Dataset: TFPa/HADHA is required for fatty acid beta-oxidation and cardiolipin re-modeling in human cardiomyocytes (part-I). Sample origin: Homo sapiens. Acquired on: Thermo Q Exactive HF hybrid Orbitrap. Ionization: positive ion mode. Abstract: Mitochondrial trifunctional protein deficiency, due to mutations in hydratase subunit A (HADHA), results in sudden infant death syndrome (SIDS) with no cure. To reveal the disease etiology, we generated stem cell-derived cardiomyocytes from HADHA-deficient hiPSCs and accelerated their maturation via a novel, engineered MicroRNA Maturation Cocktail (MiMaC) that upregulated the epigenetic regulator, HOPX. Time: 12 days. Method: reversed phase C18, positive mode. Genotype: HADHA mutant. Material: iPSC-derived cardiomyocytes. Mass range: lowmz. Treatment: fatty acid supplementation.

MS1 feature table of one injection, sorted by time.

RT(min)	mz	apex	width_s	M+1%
4.20	516.4620	1.8e5	4	-
4.21	339.2894	1.4e6	7	-
4.21	795.5147	9.6e5	4	-
4.21	447.3467	6.6e5	14	36
4.21	817.4966	4.1e5	3	54
4.21	135.0837	4.0e5	3	-
4.21	1155.7353	2.9e5	3	52
4.21	547.5196	2.3e5	3	-
4.21	279.1410	2.2e5	53	-
4.22	790.5591	1.5e6	4	47
4.22	925.7471	9.2e5	3	61
4.22	559.5183	4.2e5	8	-
4.22	545.5027	3.6e5	6	46
4.22	138.0913	2.4e5	59	-
4.23	337.2736	1.0e6	4	25
4.23	242.1206	2.5e5	70	-
4.23	535.4949	1.8e5	3	-
4.23	773.5325	7.1e5	4	46
4.23	171.1491	6.5e5	113	-
4.23	448.3909	6.0e5	4	43
4.23	358.3104	4.6e5	3	28
4.23	796.5181	4.2e5	4	-
4.23	135.0837	4.1e5	5	-
4.23	534.4876	2.4e5	3	-
4.23	548.5036	2.3e5	3	-
4.23	915.7404	2.2e5	2	-
4.24	492.4408	8.0e5	3	41
4.24	750.5043	4.9e5	8	-
4.24	427.3782	3.6e5	4	30
4.24	926.5740	1.9e5	3	58
4.25	214.0800	7.8e5	30	-
4.25	444.4046	3.7e5	4	36
4.25	699.5415	3.7e5	3	-
4.25	383.3306	3.1e5	3	-
4.26	722.5337	3.2e5	3	-
4.26	751.5079	2.1e5	9	-
4.26	265.1435	1.9e5	19	-
4.27	854.5697	8.2e5	4	55
4.27	903.4976	8.0e5	3	43
4.27	798.5658	8.0e5	3	55
4.27	132.1382	4.8e5	102	-
4.27	152.0473	3.2e5	47	-
4.27	826.5415	2.7e5	5	53
4.27	700.5265	2.6e5	3	-
4.27	464.3733	2.3e5	9	-
4.27	770.5303	2.0e5	5	-
4.28	748.5489	2.4e6	3	53
4.28	804.5536	2.3e6	4	60
4.28	734.5696	1.7e6	3	39
4.29	447.3828	6.1e5	3	-
4.29	188.6310	3.6e5	4	-
4.29	890.5900	3.2e5	3	57
4.29	389.3051	2.8e5	2	-
4.29	776.5201	1.9e6	3	49
4.29	549.4877	3.2e5	7	-
4.29	188.6364	2.5e5	3	-
4.29	834.5271	2.0e5	3	-
4.30	547.5197	2.3e6	3	37
4.30	726.5047	1.9e6	5	45
4.30	198.1766	2.2e5	3	-
4.32	214.0992	6.6e5	4	-
4.32	214.1087	1.9e5	6	-
4.32	214.1012	7.1e5	8	-
4.32	214.1053	3.7e5	22	-
4.32	857.5142	3.4e5	6	-
4.32	726.5427	3.3e5	4	44
4.32	214.0704	2.7e5	3	-
4.32	711.5413	2.6e5	3	-
4.33	774.5644	1.1e6	4	38
4.33	176.1273	5.3e5	6	-
4.33	929.5123	4.2e5	5	65
4.33	176.1322	3.3e5	6	-
4.33	445.3675	2.6e5	3	-
4.33	176.3782	2.1e5	6	-
4.34	214.0800	8.1e5	16	-
4.35	716.5216	5.8e5	3	49
4.35	923.4991	2.2e5	3	-
4.35	575.5034	2.0e6	4	30
4.35	840.5745	1.9e6	3	45
4.35	339.2893	1.5e6	3	19
4.35	852.5587	1.5e6	4	42
4.35	784.5120	1.5e6	3	46
4.35	387.2893	9.3e5	3	-
4.35	816.5751	7.0e5	3	63
4.35	835.5325	6.2e5	5	61
4.35	823.5476	5.7e5	3	46
4.35	144.1747	5.4e5	100	-
4.35	184.0734	5.3e5	4	-
4.35	742.5382	4.4e5	3	38
4.35	845.5304	3.8e5	3	67
4.35	930.6041	3.4e5	3	-
4.35	363.2890	3.3e5	3	-
4.35	784.5670	2.4e5	7	-
4.35	464.4099	2.2e5	4	-
4.35	799.5485	2.1e5	2	-
4.37	747.6015	8.1e5	4	50
4.37	405.3727	2.5e5	5	-
4.37	734.4973	7.4e5	5	40
4.37	736.5841	5.7e5	3	42
4.37	716.2288	4.4e5	3	-
4.37	717.2308	3.3e5	2	60
4.38	141.0004	2.7e6	26	9
4.38	214.1017	8.3e5	3	-
4.38	214.0739	3.6e5	10	-
4.38	139.1229	3.4e5	22	-
4.38	213.2309	2.2e5	4	-
4.39	214.0774	9.0e5	22	-
4.39	216.0944	5.9e5	78	-
4.39	159.0303	4.9e5	8	-
4.39	214.9536	2.3e5	5	-
4.40	130.1613	3.5e5	4	-
4.40	198.1767	2.7e5	6	-
4.41	878.5749	1.1e6	4	53
4.41	883.5305	5.3e5	5	39
4.41	861.5487	3.8e5	4	54
4.41	214.0705	2.1e5	2	-
4.42	810.5273	2.1e6	4	55
4.42	856.5844	1.7e6	3	53
4.42	601.5190	1.1e6	3	48
4.42	195.1349	7.6e5	7	-
4.42	195.1406	4.4e5	7	-
4.42	832.5112	4.4e5	4	46
4.42	184.0734	4.1e5	6	-
4.42	195.3857	3.8e5	7	-
4.42	777.5281	3.6e5	4	109
4.42	182.8820	3.6e5	8	-
4.42	860.4945	3.0e5	5	-
4.42	810.4788	2.9e5	5	-
4.42	818.5096	2.6e5	4	-
4.42	195.3913	2.3e5	7	-
4.42	762.5132	2.3e5	3	-
4.42	727.5758	2.2e5	2	-
4.42	753.0206	1.8e5	4	-
4.43	182.6311	8.2e5	8	-
4.43	135.0837	4.7e5	13	-
4.43	283.2744	2.2e5	24	-
4.43	725.5575	2.1e5	4	-
4.43	703.5749	2.2e6	5	44
4.43	692.5227	1.8e6	3	43
4.43	182.6364	5.3e5	8	16
4.43	182.8870	2.2e5	5	-
4.43	824.5898	1.9e5	6	-
4.44	131.1624	1.8e6	14	-
4.44	760.5123	1.5e6	5	48
4.44	740.5593	6.5e5	3	-
4.44	782.4939	3.6e5	5	-
4.44	712.4924	3.4e5	4	-
4.44	766.5354	2.7e5	4	-
4.44	866.5913	2.6e5	2	-
4.44	768.4934	2.1e5	7	-
4.45	179.8891	2.4e5	3	-
4.45	258.0976	2.6e5	5	-
4.45	820.5071	2.1e5	3	-
4.46	928.5900	3.6e5	9	49
4.46	747.0351	2.0e5	3	-
4.47	651.5350	2.3e5	3	-
4.48	759.5623	8.4e5	7	-
4.48	201.6385	4.3e5	4	-
4.48	879.5785	3.3e5	3	-
4.48	125.1074	3.1e5	110	-
4.48	791.0352	2.7e5	2	-
4.48	201.6445	2.6e5	4	-
4.48	712.5268	2.5e5	3	-
4.48	201.8896	2.3e5	3	-
4.48	886.5093	2.3e5	3	49
4.48	784.5845	2.0e5	3	-
4.48	214.1016	7.6e5	7	-
4.48	214.9543	2.3e5	7	-
4.49	738.5071	8.2e5	4	44
4.49	217.0885	6.4e5	126	-
4.49	214.0736	3.2e5	7	-
4.50	778.5357	2.3e6	7	56
4.50	836.4947	2.2e5	4	71
4.50	842.5899	6.1e5	4	53
4.50	389.3049	3.1e5	4	37
4.50	847.5465	2.9e5	3	46
4.50	738.5435	2.5e5	3	-
4.50	323.1965	2.4e5	7	27
4.50	825.5639	2.1e5	3	-
4.50	816.5751	2.1e5	3	-
4.50	313.2737	1.9e5	4	-
4.51	219.0474	5.0e5	15	12
4.51	214.1053	2.9e5	7	-
4.51	259.1473	2.1e5	3	-
4.53	385.3461	4.7e5	3	32
4.53	338.2325	2.5e5	5	-
4.53	279.1410	1.9e5	7	-
4.54	1046.6600	3.5e5	3	64
4.54	1024.6768	2.7e5	5	69
4.54	317.1148	2.0e5	7	-
4.54	688.4914	1.9e5	5	-
4.54	413.2661	9.8e5	13	32
4.55	429.3726	2.7e5	7	-
4.55	435.3215	2.0e5	6	-
4.55	810.5990	1.9e5	2	-
4.56	1181.7513	1.1e6	3	68
4.56	904.5912	8.4e5	3	52
4.56	786.5291	6.7e5	4	-
4.56	627.5346	6.3e5	3	60
4.56	850.2512	5.7e5	3	79
